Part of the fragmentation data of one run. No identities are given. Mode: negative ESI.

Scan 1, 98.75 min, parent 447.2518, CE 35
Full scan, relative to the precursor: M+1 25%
279.2904: 999

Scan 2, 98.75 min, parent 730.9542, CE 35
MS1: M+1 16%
281.0683: 690
330.9810: 507
431.0389: 285
481.0069: 603
482.3114: 252
531.1820: 309
581.1289: 361
670.1988: 256
687.6329: 999
711.2477: 327
712.2695: 789
713.1426: 951
714.0549: 534
715.3836: 420

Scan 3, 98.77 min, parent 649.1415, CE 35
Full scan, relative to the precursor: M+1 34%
513.7681: 37
544.8387: 48
575.5031: 35
586.7110: 44
587.6105: 106
589.8774: 42
593.7136: 31
602.3856: 50
603.4787: 53
605.2755: 999
620.6180: 35
629.9682: 31
630.8547: 82
631.6918: 141

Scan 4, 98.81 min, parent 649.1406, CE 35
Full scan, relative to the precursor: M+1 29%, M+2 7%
435.5189: 28
491.3591: 33
553.7097: 35
559.5222: 28
573.8181: 32
587.6052: 100
589.3890: 42
591.7569: 105
595.5417: 111
603.4634: 155
605.1761: 999
621.0259: 34
630.4642: 145
631.5750: 371

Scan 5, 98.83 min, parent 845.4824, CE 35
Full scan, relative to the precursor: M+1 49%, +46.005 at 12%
535.4056: 53
553.5768: 182
681.5220: 77
699.4704: 999
781.0643: 395
802.0629: 22
825.0323: 24
827.6017: 25

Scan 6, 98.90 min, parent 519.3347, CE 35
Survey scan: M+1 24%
265.1775: 100
459.2633: 27
475.3765: 400
476.2796: 61
477.0103: 28
501.3657: 999
502.4321: 334
503.4031: 368
504.4179: 145

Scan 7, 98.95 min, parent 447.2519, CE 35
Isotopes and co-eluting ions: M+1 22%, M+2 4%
279.2719: 320
280.2878: 999
431.2157: 46

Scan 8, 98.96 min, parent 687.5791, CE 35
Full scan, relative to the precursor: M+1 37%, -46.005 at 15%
255.0420: 37
279.2864: 110
280.2801: 152
281.2280: 80
581.5712: 32
624.8071: 40
626.7335: 32
627.5328: 34
641.6721: 999
643.3378: 133
651.2496: 49
667.1639: 41
669.4993: 92
670.9348: 33

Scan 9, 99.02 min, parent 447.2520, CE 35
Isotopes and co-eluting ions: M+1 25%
279.2474: 357
280.2241: 999
431.3204: 50

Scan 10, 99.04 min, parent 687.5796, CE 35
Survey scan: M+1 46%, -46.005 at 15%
255.2368: 55
279.3074: 181
280.3481: 121
281.2324: 37
425.3752: 28
504.9512: 37
627.5678: 40
641.5897: 999
642.9744: 184
643.6381: 56
651.3154: 41
653.6547: 44
669.4971: 65
672.2195: 30

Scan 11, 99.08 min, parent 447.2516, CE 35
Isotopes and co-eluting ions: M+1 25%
279.2366: 999

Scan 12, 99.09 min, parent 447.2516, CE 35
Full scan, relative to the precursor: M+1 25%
279.2331: 345
280.2807: 999
429.3293: 21
431.3435: 55

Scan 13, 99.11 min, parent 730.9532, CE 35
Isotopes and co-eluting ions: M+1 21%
268.9348: 225
281.0879: 645
294.9822: 243
369.1059: 513
381.0146: 224
431.0885: 385
514.3318: 231
531.0527: 242
684.1724: 230
691.0458: 343
699.4601: 341
710.9350: 999
712.6285: 624
713.2952: 478

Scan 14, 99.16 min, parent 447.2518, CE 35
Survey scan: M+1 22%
279.2474: 999

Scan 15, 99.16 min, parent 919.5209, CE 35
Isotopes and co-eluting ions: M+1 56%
413.3668: 53
431.3118: 70
487.3131: 70
505.3224: 172
755.4439: 75
773.4182: 999

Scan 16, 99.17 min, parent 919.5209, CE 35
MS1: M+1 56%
413.2054: 52
414.2946: 39
431.3788: 43
432.4446: 54
487.3051: 79
488.2593: 89
505.3916: 111
506.3641: 109
756.3459: 26
773.6428: 407
774.4579: 999

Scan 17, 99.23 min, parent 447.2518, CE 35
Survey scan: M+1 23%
279.2520: 999

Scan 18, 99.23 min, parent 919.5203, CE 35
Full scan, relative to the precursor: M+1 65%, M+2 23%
413.3303: 69
431.3710: 84
487.4571: 101
505.4194: 177
755.5414: 45
773.5245: 999

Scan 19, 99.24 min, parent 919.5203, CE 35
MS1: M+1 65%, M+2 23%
413.3365: 38
431.3806: 51
432.3822: 50
487.3726: 75
488.4221: 92
505.3184: 109
506.4635: 113
756.5441: 62
773.5872: 330
774.4904: 999

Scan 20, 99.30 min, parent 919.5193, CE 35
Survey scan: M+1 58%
413.3716: 62
431.3344: 89
487.4095: 118
505.4084: 191
755.4295: 48
773.4269: 999

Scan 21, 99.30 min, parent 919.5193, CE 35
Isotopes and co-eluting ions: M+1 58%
413.3455: 40
414.3880: 39
431.3041: 72
432.2744: 55
487.2807: 66
488.4275: 65
505.2991: 152
506.4186: 129
756.5760: 46
773.4597: 354
774.4904: 999

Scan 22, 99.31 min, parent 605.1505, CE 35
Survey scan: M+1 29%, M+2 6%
269.1667: 999
311.1714: 57
443.1815: 45
455.1122: 24
473.1858: 349
545.1266: 307
563.2755: 625
587.2664: 83

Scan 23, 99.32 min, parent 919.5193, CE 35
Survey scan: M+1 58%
414.2820: 64
431.3513: 50
432.2589: 31
433.4138: 42
487.1801: 39
488.4633: 74
489.3508: 53
505.2261: 84
506.3844: 105
507.3248: 111
757.5832: 87
773.3692: 42
774.5580: 526
775.4609: 999

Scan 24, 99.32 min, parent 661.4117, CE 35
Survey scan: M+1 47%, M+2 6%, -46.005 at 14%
341.3845: 49
344.2736: 49
481.5382: 77
539.0805: 195
553.4979: 49
556.7770: 67
557.5392: 142
579.1162: 54
597.3137: 200
599.4732: 133
601.4512: 60
615.2214: 999
617.5936: 139
643.6245: 156

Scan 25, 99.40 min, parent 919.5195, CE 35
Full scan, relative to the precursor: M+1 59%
413.2660: 38
431.4061: 49
432.4011: 60
433.3502: 37
487.4641: 67
488.2671: 48
489.2791: 43
505.3534: 91
506.3003: 99
507.3544: 82
757.3431: 44
773.8376: 153
774.6624: 383
775.4433: 999

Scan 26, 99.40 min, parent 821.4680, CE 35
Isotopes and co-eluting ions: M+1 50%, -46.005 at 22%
249.1548: 307
289.2201: 999
395.7028: 171
507.3068: 306
525.2347: 602
563.6142: 185
716.9864: 164
757.0713: 254
760.9636: 237
775.3002: 877
777.3255: 223
801.2841: 162
802.7568: 803
803.6695: 338

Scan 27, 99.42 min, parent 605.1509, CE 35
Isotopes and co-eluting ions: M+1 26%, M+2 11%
269.0356: 999
311.2335: 40
443.2956: 81
473.1254: 298
545.1071: 307
561.4511: 25
563.1642: 639
587.2432: 63

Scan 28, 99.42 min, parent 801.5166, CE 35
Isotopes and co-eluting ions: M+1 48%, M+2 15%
313.2668: 78
345.3817: 23
369.4346: 21
413.3108: 525
431.3553: 328
487.3576: 999
505.2700: 883
727.3341: 87
781.0031: 24

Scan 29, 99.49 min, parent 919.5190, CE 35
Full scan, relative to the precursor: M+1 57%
413.1468: 41
414.2242: 65
431.2692: 63
433.2958: 53
487.2951: 74
488.3390: 107
489.4257: 42
505.4881: 90
506.3983: 174
507.3767: 106
757.5832: 59
773.8315: 164
774.7732: 552
775.4840: 999

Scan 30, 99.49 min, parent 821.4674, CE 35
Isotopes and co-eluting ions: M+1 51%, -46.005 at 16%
289.3084: 660
307.2828: 205
525.1121: 167
567.2973: 172
649.8118: 205
705.1837: 267
757.3508: 652
758.7959: 198
760.8974: 147
762.5629: 140
775.2355: 999
776.1874: 194
802.6939: 422
803.8104: 225

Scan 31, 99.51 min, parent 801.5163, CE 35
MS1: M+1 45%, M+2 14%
285.2589: 43
313.3779: 85
345.2474: 30
413.3563: 404
431.3868: 247
487.3306: 854
489.4058: 25
505.3437: 999
727.5426: 122

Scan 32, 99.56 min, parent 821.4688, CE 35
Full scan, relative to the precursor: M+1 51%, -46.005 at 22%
249.2367: 336
289.2609: 999
307.1559: 379
649.8170: 169
663.7010: 186
731.5806: 206
741.9638: 164
746.8746: 181
757.3005: 434
758.8710: 171
775.4965: 704
785.5502: 261
786.4180: 363
803.1854: 577

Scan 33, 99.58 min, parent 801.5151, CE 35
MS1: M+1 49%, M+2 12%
285.2867: 26
345.3069: 22
413.2752: 487
415.2232: 22
431.2563: 248
487.3060: 867
505.3895: 999
709.5496: 30
727.3356: 44
757.5750: 30
781.0496: 35
783.4075: 26

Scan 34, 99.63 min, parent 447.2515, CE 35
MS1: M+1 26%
211.2097: 24
279.2074: 999

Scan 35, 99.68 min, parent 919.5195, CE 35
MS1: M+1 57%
413.3527: 69
431.4095: 83
487.3108: 100
505.3936: 186
755.5837: 62
773.4329: 999

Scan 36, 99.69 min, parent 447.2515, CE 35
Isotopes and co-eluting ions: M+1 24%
279.2802: 999

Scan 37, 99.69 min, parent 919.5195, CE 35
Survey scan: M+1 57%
413.3938: 50
414.3522: 29
431.2943: 46
432.3520: 51
487.2916: 94
488.2993: 74
505.2899: 130
506.4415: 144
756.5617: 65
773.4802: 272
774.5468: 999

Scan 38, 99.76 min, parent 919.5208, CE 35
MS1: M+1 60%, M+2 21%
413.4159: 57
431.3770: 102
487.3635: 106
505.3660: 210
755.4910: 46
772.9274: 68
773.5277: 999

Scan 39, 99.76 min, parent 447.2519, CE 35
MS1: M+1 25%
279.2054: 999

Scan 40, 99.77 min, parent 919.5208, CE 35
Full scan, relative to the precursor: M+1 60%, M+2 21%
413.3234: 54
414.4332: 31
431.3295: 76
432.3627: 48
487.3691: 64
488.5001: 70
505.4669: 120
506.4040: 139
756.5709: 67
773.6428: 353
774.4725: 999

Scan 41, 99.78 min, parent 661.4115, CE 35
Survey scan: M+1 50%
433.1465: 50
481.4548: 58
539.3290: 154
553.5756: 50
557.2448: 69
593.4153: 74
597.2307: 275
599.7363: 58
615.2570: 999
617.5037: 165
641.2001: 62
642.6538: 70
643.5612: 187
644.3542: 55

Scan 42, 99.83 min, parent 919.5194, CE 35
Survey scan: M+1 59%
413.4365: 74
431.3301: 101
487.3096: 97
505.3821: 172
755.5255: 58
773.4335: 999

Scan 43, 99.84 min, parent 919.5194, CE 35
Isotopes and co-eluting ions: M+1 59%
413.3622: 44
414.3910: 37
431.4214: 89
432.4097: 68
487.3278: 90
488.3821: 69
505.3636: 123
506.3786: 118
755.7174: 38
756.5834: 25
773.6158: 496
774.5527: 999

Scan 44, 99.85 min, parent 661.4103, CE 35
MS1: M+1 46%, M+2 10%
299.3288: 37
517.3621: 56
538.9097: 73
539.5254: 52
557.5827: 66
579.2716: 38
593.4906: 38
597.2987: 203
601.7762: 46
615.3178: 999
617.4631: 271
642.9353: 36
643.7584: 144
645.2789: 35

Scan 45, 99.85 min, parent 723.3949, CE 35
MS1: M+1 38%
209.1934: 208
249.2612: 616
511.5235: 184
599.2812: 112
648.8246: 143
660.4885: 188
661.7412: 165
662.8788: 157
663.7067: 178
676.9800: 999
678.9957: 214
704.1750: 225
704.8513: 224
705.6600: 374

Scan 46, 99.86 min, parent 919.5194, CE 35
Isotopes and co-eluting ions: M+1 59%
431.2172: 27
432.4037: 75
433.3857: 45
488.4634: 72
489.4487: 44
505.1519: 31
506.2612: 87
507.3333: 54
757.6192: 45
773.6405: 95
774.5445: 439
775.4852: 999
854.3144: 23
903.5000: 30

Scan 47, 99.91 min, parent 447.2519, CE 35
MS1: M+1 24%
279.2348: 335
280.3332: 999
431.3304: 34

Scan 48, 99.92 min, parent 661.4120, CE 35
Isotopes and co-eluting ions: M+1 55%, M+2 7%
415.3944: 68
539.2057: 318
557.1871: 65
563.1552: 108
571.4747: 85
573.7789: 68
579.5804: 71
597.2480: 581
597.9346: 77
599.3627: 131
601.5469: 67
615.1907: 999
617.6307: 427
643.3589: 469

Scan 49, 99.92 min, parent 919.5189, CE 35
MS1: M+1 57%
414.3561: 38
431.2202: 28
432.4547: 62
487.0338: 38
488.2471: 62
489.4702: 38
505.3917: 76
506.4215: 114
507.3511: 87
756.8034: 75
757.5366: 70
773.8448: 76
774.6373: 327
775.4307: 999

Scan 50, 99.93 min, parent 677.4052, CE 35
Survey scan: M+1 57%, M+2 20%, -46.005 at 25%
497.0477: 116
555.3801: 330
591.6242: 116
597.6641: 121
613.0963: 230
615.0872: 175
616.9789: 112
619.6286: 125
630.7289: 135
631.4421: 613
633.6255: 379
641.3839: 326
658.5583: 208
659.6860: 999

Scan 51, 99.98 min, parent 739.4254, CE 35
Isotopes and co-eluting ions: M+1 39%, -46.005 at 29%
223.1618: 32
441.1458: 20
587.0912: 24
677.8766: 21
693.1890: 999
695.3538: 46
720.8202: 61
721.6537: 23

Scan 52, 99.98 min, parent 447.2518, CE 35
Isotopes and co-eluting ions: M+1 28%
279.2721: 303
280.2298: 999
429.4561: 21
430.4439: 22
431.3238: 42

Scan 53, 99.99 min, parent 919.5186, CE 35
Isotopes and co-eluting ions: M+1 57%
413.3351: 35
414.2684: 67
432.3720: 66
487.5603: 33
488.3868: 89
505.4312: 77
506.3998: 97
507.3317: 131
756.4431: 39
757.4792: 63
773.3144: 62
774.5319: 535
775.4850: 999
902.8611: 27

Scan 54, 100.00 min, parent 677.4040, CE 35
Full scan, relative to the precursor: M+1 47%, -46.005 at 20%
411.3610: 71
519.5424: 80
555.3030: 151
573.2273: 67
613.3792: 435
615.6751: 263
617.6219: 132
619.9520: 88
631.1630: 429
631.8239: 179
633.4060: 347
641.6573: 106
659.5457: 999
660.3060: 67

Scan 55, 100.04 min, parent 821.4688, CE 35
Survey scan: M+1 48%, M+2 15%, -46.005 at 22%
249.2722: 294
289.2343: 813
307.1827: 307
485.0613: 106
507.4800: 107
525.1351: 207
543.1867: 123
756.6176: 135
757.2969: 526
761.8663: 138
775.3267: 999
776.7584: 171
802.6526: 391
803.5484: 368

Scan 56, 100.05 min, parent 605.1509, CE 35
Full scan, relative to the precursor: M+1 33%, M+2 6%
269.1036: 999
311.0596: 44
443.0486: 33
473.2272: 328
543.5560: 26
545.1946: 283
561.5631: 48
562.6636: 37
563.2675: 569
586.6625: 34
587.5486: 80

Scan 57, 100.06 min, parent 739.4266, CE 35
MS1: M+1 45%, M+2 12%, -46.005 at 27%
459.2423: 45
663.2972: 28
678.5759: 31
679.5469: 49
692.6879: 56
693.3123: 999
694.7837: 44
720.4356: 66
721.4870: 50

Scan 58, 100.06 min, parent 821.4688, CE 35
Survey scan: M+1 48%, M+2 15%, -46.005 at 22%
249.1402: 144
289.3335: 262
290.3474: 188
307.2481: 216
508.0789: 218
526.1984: 120
543.6257: 108
758.1702: 323
763.0890: 121
775.6182: 279
776.3409: 999
786.6011: 202
803.7522: 241
804.5402: 216

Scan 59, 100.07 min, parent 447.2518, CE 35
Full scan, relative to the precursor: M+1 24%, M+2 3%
279.2500: 411
280.2348: 999
431.3410: 40

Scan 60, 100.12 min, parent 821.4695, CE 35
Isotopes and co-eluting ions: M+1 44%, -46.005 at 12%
249.2369: 350
289.2828: 872
307.2975: 284
507.2803: 128
525.1799: 310
542.9008: 53
747.5140: 68
757.2414: 239
761.7725: 64
775.2213: 999
776.3450: 55
777.7507: 94
802.8879: 183
803.8187: 92

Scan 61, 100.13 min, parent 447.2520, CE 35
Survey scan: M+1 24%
279.2331: 999
429.3837: 22

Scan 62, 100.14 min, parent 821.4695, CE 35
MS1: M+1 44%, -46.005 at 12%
249.1943: 172
253.1639: 113
289.1716: 479
290.3234: 408
307.1530: 192
525.2568: 171
526.2613: 112
758.1595: 420
775.5309: 195
776.3161: 999
786.5109: 295
803.3549: 202
804.0360: 144
804.7362: 119

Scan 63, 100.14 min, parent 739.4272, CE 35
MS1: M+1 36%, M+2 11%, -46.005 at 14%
251.2482: 26
677.6080: 30
678.5453: 61
679.3177: 33
680.2162: 20
693.2869: 999
694.9418: 33
695.6546: 22
720.7850: 58
721.6119: 31

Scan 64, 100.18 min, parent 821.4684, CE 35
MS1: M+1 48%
249.1447: 276
253.0643: 50
289.2918: 837
307.3091: 293
485.0721: 60
507.1368: 154
525.2460: 271
538.2126: 61
677.3299: 53
757.1671: 507
774.5889: 141
775.3526: 999
802.6598: 122
803.5443: 142

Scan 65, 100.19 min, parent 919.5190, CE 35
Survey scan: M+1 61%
413.3126: 46
431.3616: 106
487.3051: 141
505.3309: 207
755.4383: 44
773.4384: 999

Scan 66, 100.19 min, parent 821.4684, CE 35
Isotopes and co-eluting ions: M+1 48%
249.0871: 236
289.2934: 551
290.2809: 328
307.2153: 121
508.3202: 110
525.3671: 250
526.1802: 275
758.1319: 358
761.8718: 97
775.6321: 267
776.3724: 999
786.2855: 255
803.8398: 337
804.6378: 154

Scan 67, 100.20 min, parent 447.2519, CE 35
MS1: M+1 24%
279.2083: 999

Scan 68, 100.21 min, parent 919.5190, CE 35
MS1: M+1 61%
413.3773: 45
414.2999: 40
431.2899: 40
432.3251: 32
487.3194: 60
488.3328: 50
505.3030: 116
506.4302: 113
756.5554: 70
773.6396: 307
774.4820: 999

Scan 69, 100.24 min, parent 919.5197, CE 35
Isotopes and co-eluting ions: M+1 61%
413.4141: 57
431.3802: 74
487.4024: 110
505.2703: 152
755.3464: 61
773.4180: 999

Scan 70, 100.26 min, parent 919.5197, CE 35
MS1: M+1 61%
413.3462: 44
414.3931: 48
431.2360: 56
432.3644: 50
487.3322: 40
488.4515: 58
505.3362: 157
506.4230: 136
756.0888: 53
756.7377: 32
773.5809: 455
774.4651: 999
902.5202: 27

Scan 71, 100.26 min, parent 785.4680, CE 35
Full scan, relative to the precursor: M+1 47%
429.4702: 82
454.2754: 152
455.3840: 124
623.2905: 49
681.4918: 66
701.4673: 52
707.1689: 999
711.6877: 49
731.3995: 68
736.9239: 66
739.4276: 130
740.7050: 85
741.4846: 150
766.9819: 208

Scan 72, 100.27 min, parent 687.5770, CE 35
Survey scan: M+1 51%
279.3171: 93
280.3021: 101
281.3413: 45
517.2004: 21
603.1843: 25
627.3724: 23
641.7016: 999
643.3857: 87
669.3902: 36
671.4115: 23

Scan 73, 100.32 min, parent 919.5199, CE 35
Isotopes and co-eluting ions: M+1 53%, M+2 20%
413.3622: 52
431.2432: 127
487.3837: 76
505.3674: 229
755.6004: 46
773.4727: 999

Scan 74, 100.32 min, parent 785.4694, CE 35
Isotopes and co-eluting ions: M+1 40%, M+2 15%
391.3543: 105
443.1068: 117
454.1903: 158
455.2036: 214
693.0203: 101
697.7682: 89
701.6782: 73
707.1763: 999
738.2836: 114
739.8975: 107
741.2719: 254
749.2374: 227
765.1021: 70
767.4818: 200

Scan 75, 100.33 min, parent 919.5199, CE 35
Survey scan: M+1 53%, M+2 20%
413.4105: 27
414.3110: 25
431.3632: 39
432.3628: 56
487.3507: 50
488.3018: 71
505.2642: 77
506.3682: 97
755.5883: 33
756.5566: 68
773.3865: 255
774.4744: 999
876.7597: 20

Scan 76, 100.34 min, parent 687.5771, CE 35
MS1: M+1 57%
255.2947: 22
279.2606: 93
280.3306: 87
281.2725: 37
641.6188: 999
643.2477: 101
651.2779: 23
668.9027: 30
669.5556: 34

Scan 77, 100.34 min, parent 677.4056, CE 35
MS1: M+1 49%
555.3105: 378
572.9883: 145
592.7873: 124
603.3204: 102
612.8959: 379
614.7924: 197
615.6665: 341
616.9702: 138
631.2650: 999
632.5655: 192
633.5994: 725
641.5278: 139
658.9328: 284
659.6160: 802

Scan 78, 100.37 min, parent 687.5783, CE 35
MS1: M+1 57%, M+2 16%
256.3018: 22
279.2387: 90
280.2921: 120
281.3267: 59
557.5107: 20
627.6854: 33
641.6385: 999
643.6035: 42
651.4949: 26
667.3574: 23
669.3649: 96
671.5710: 27

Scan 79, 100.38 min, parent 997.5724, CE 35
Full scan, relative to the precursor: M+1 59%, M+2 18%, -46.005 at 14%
533.5648: 265
585.2454: 135
649.8829: 141
689.4486: 268
714.9247: 149
719.4775: 128
767.8080: 235
825.1448: 340
859.0527: 300
870.2860: 127
937.9163: 232
939.8884: 134
979.7676: 236
980.3781: 999

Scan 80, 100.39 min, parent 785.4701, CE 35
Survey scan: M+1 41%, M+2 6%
309.1382: 75
454.1682: 183
455.1369: 274
681.1848: 96
701.0317: 81
701.7038: 62
707.1677: 999
717.1647: 136
725.4702: 89
740.3449: 84
741.2980: 168
749.5373: 121
766.6601: 78
767.6272: 172

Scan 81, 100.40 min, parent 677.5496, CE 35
511.3383: 90
537.3073: 158
555.2503: 526
573.2073: 144
579.4526: 98
593.2394: 96
613.1099: 716
615.7562: 219
617.3940: 144
619.5486: 93
631.3489: 999
633.6894: 508
641.6323: 133
659.4993: 800

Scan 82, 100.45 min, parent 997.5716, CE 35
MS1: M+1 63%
520.4631: 188
621.2005: 173
725.3130: 184
831.3785: 290
873.0667: 262
885.1545: 287
932.4487: 247
953.8477: 167
957.9562: 250
961.6940: 215
965.7014: 278
979.4974: 555
980.6405: 397
997.5710: 999

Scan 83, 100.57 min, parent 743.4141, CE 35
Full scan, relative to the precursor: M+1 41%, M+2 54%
211.1765: 33
277.2699: 83
412.2994: 999
413.3831: 271
429.2786: 33
447.3233: 34
506.9526: 20
597.5353: 27
683.5441: 24
698.7382: 25
707.2193: 636
724.4797: 128
725.6777: 64

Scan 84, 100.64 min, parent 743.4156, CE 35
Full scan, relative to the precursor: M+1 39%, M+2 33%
211.1146: 34
412.2783: 999
413.3160: 316
429.2830: 33
447.1823: 22
707.1254: 538
724.4915: 108
725.5093: 81

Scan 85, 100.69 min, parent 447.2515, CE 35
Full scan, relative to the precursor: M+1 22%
211.1976: 32
279.2640: 999

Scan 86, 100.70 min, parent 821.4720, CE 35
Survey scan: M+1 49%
307.2443: 29
445.4163: 78
525.3434: 30
677.2894: 116
757.3758: 21
760.5381: 43
763.4968: 20
775.3187: 999
776.8395: 41
777.8629: 26
802.7435: 62
803.6705: 77

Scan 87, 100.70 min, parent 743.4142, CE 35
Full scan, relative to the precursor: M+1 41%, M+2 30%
277.2404: 65
412.3009: 999
413.2938: 296
429.1127: 51
597.5934: 22
698.3444: 21
706.7422: 85
707.3630: 385
724.4783: 120
725.5252: 80

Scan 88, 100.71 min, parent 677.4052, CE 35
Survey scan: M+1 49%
320.9587: 107
555.3120: 169
593.0826: 89
613.0032: 375
613.7261: 80
615.6287: 440
616.8788: 102
619.6517: 106
631.3898: 607
633.6813: 633
641.4857: 151
647.7089: 96
658.4352: 112
659.6043: 999

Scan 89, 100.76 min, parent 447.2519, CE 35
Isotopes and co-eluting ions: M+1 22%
279.2389: 999

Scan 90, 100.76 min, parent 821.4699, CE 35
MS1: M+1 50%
249.2551: 28
307.0563: 33
445.3845: 47
677.4148: 78
759.0315: 21
761.8507: 49
775.3087: 999
802.5211: 64
803.6459: 74

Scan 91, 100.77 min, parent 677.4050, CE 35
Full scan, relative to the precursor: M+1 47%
537.3727: 189
555.3334: 506
573.2059: 141
592.8804: 132
613.3154: 645
615.7466: 356
619.6565: 183
630.4792: 165
631.2614: 999
632.4654: 291
633.7027: 810
641.4841: 300
659.0396: 526
659.6620: 731

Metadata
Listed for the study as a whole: Petroselinum crispum, blank sample
Mass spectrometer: LTQ-FT (Thermo Fisher Scientific)
Run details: treatment: greenhouse grown; tissue: shoot; cultivar: Paramount
Study: LC-MS analysis of parsley
Accession: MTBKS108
